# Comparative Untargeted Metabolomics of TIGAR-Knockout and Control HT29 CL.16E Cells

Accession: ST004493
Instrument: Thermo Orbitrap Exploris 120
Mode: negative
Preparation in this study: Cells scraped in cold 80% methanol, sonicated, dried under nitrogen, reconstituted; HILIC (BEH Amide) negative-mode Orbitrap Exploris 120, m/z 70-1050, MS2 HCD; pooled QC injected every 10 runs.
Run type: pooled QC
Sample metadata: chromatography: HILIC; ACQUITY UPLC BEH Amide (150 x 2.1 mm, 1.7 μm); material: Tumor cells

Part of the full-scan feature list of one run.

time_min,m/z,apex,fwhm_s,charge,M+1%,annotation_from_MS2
1.54,94.981,2.2e6,9,-,-,
1.55,93.021,1.0e6,5,-,-,C3HN4-
1.55,87.009,3.2e6,7,1,4,C3H3O3-
1.55,120.032,1.8e6,19,-,-,
1.57,137.941,4.6e6,15,-,-,
1.67,101.036,1.1e6,4,1,3,C3H5N2O2-
1.80,129.056,4.5e6,4,1,7,
1.80,137.941,3.4e6,2,-,-,
1.88,93.021,1.1e6,8,-,-,C3HN4-
1.90,120.032,1.8e6,8,-,-,
1.96,129.056,8.7e6,15,1,7,
2.05,93.021,1.1e6,11,-,-,C3HN4-
2.06,120.032,1.8e6,7,-,-,
2.06,129.056,6.9e6,9,-,-,
2.06,122.976,2.6e6,13,-,-,C2H3O4S-
2.08,93.021,1.1e6,13,-,-,C3HN4-
2.16,137.941,5.5e6,6,-,-,
2.21,120.032,1.8e6,13,-,-,
2.27,137.941,5.8e6,6,-,-,
2.27,115.040,1.5e6,3,-,-,C5H7O3-
2.33,137.941,5.9e6,6,-,-,
2.33,122.976,1.6e6,6,-,-,C2H3O4S-
2.34,115.040,3.2e6,4,1,6,C5H7O3-
2.34,120.032,1.8e6,4,-,-,
2.36,119.976,9.8e6,8,1,3,C2H2NO3S-
2.37,94.981,1.2e6,3,-,-,
2.37,93.021,1.1e6,6,-,-,C3HN4-
2.39,135.945,1.5e7,35,-,-,
2.39,80.965,2.2e6,1,-,-,
2.39,120.032,1.9e6,3,-,-,
2.41,137.941,6.0e6,12,-,-,
2.41,135.945,1.5e7,13,-,-,
2.43,153.982,6.8e6,7,1,3,
2.43,114.936,1.1e6,13,-,-,
2.45,80.965,3.3e6,6,-,-,
2.45,87.009,3.5e6,10,1,4,C3H3O3-
2.52,116.934,1.8e6,2,-,-,
2.53,137.987,1.2e6,10,-,-,
2.55,92.928,4.0e6,71,-,-,
2.56,122.976,6.4e6,3,-,-,C2H3O4S-
2.56,114.936,5.7e6,4,1,2,
2.56,94.981,1.1e6,4,-,-,
2.57,132.868,1.1e6,5,-,-,
2.58,137.941,5.7e6,6,-,-,
2.58,123.902,3.6e6,9,1,1,
2.59,120.032,2.0e6,3,-,-,
2.60,122.976,1.2e7,2,-,-,C2H3O4S-
2.60,94.981,1.6e6,2,-,-,
2.66,122.976,2.3e7,4,-,-,C2H3O4S-
2.66,140.986,1.5e6,4,-,-,
2.67,114.936,2.5e6,3,-,-,
2.68,122.976,2.6e7,1,-,-,C2H3O4S-
2.68,140.986,1.8e6,1,-,-,
2.68,79.957,1.1e6,6,-,-,
2.68,120.032,2.1e6,4,-,-,
2.69,137.941,5.6e6,3,-,-,
2.70,140.986,2.1e6,1,-,-,
2.70,79.957,1.3e6,1,-,-,
2.70,93.021,1.3e6,20,-,-,C3HN4-
2.70,122.976,3.0e7,2,-,-,C2H3O4S-
2.70,94.981,3.4e6,6,-,-,
2.72,149.024,1.1e6,12,-,-,C8H5O3-
2.72,114.936,2.1e6,7,-,-,
2.73,79.957,1.4e6,2,-,-,
2.75,93.021,1.2e6,6,-,-,
2.76,122.976,3.4e7,7,-,-,C2H3O4S-
2.76,94.981,4.2e6,9,1,1,
2.76,140.986,2.6e6,4,1,2,
2.77,137.941,5.7e6,7,-,-,
2.77,79.957,1.5e6,2,-,-,
2.77,124.972,1.6e6,19,1,3,
2.78,140.986,2.6e6,4,1,2,
2.82,120.032,2.3e6,9,-,-,
2.84,114.936,1.3e6,13,-,-,
2.85,135.945,1.5e7,16,-,-,
2.85,93.021,1.2e6,5,-,-,C3HN4-
2.88,135.945,1.5e7,15,-,-,
2.90,137.941,5.6e6,11,-,-,
2.90,120.032,2.1e6,3,-,-,
2.92,122.976,1.9e7,6,-,-,C2H3O4S-
2.93,93.021,1.1e6,3,-,-,
2.93,120.032,2.0e6,12,-,-,
3.02,93.021,1.1e6,8,-,-,
3.03,100.004,1.6e6,12,1,4,C3H2NO3-
3.09,137.941,3.3e6,3,-,-,
3.17,137.987,1.7e6,1,-,-,
3.17,132.868,1.1e6,5,-,-,
3.20,87.009,1.0e6,4,1,3,
3.23,137.987,6.1e6,3,1,2,
3.37,98.025,2.0e6,1,-,-,
3.38,112.986,1.1e6,1,-,-,
3.38,120.032,1.0e6,1,-,-,C4H2N5-
3.39,98.025,3.9e6,2,1,5,
3.43,117.019,1.1e6,3,-,-,C4H5O4-
3.48,98.025,1.1e7,2,1,4,
3.48,120.032,1.3e6,7,-,-,C4H2N5-
3.49,117.019,1.6e6,4,-,-,C4H5O4-
3.50,112.986,1.4e6,2,-,-,
3.55,117.019,1.9e6,5,1,5,
3.55,112.986,1.6e6,6,1,3,
